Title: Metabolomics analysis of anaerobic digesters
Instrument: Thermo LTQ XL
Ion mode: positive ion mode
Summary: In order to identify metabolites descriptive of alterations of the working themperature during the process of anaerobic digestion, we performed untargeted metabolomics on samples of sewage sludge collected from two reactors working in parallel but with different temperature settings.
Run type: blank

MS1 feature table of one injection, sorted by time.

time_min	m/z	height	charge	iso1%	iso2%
12.27	224.128	1.5e4	-	-	-
12.27	200.030	1.4e4	-	-	-
12.27	324.042	1.4e4	-	-	-
12.27	183.548	1.3e4	-	-	-
12.27	196.905	1.2e4	-	-	-
12.27	163.132	9.8e3	-	-	-
12.29	88.075	2.7e5	-	-	-
12.29	207.159	2.4e4	-	-	-
12.29	286.091	1.7e4	-	-	-
12.29	164.140	1.5e4	-	-	-
12.30	60.044	3.4e5	-	-	-
12.30	164.106	5.8e4	-	-	-
12.30	386.078	1.8e4	-	-	-
12.30	286.082	1.7e4	-	-	-
12.30	146.095	1.1e4	-	-	-
12.30	59.059	9.4e3	-	-	-
12.32	98.975	5.1e4	-	-	-
12.33	309.099	2.0e4	-	-	-
12.33	391.284	1.1e4	-	-	-
12.35	287.121	2.1e4	-	-	-
12.35	286.045	1.5e4	-	-	-
12.36	270.100	1.4e4	-	-	-
12.36	149.023	1.3e4	-	-	-
12.36	195.918	1.1e4	-	-	-
12.36	153.521	9.9e3	-	-	-
12.38	165.109	2.1e5	-	-	-
12.38	98.975	5.0e4	-	-	-
12.38	159.999	2.5e4	-	-	-
12.38	200.017	2.4e4	-	-	-
12.39	286.183	2.1e4	-	-	-
12.39	242.526	1.5e4	-	-	-
12.39	359.203	1.2e4	-	-	-
12.39	74.060	8.7e3	-	-	-
12.41	164.080	1.8e4	-	-	-
12.41	158.988	1.4e4	-	-	-
12.41	242.030	1.3e4	-	-	-
12.41	289.121	9.8e3	-	-	-
12.41	222.005	9.6e3	-	-	-
12.42	182.031	3.7e4	-	-	-
12.42	139.991	2.5e4	-	-	-
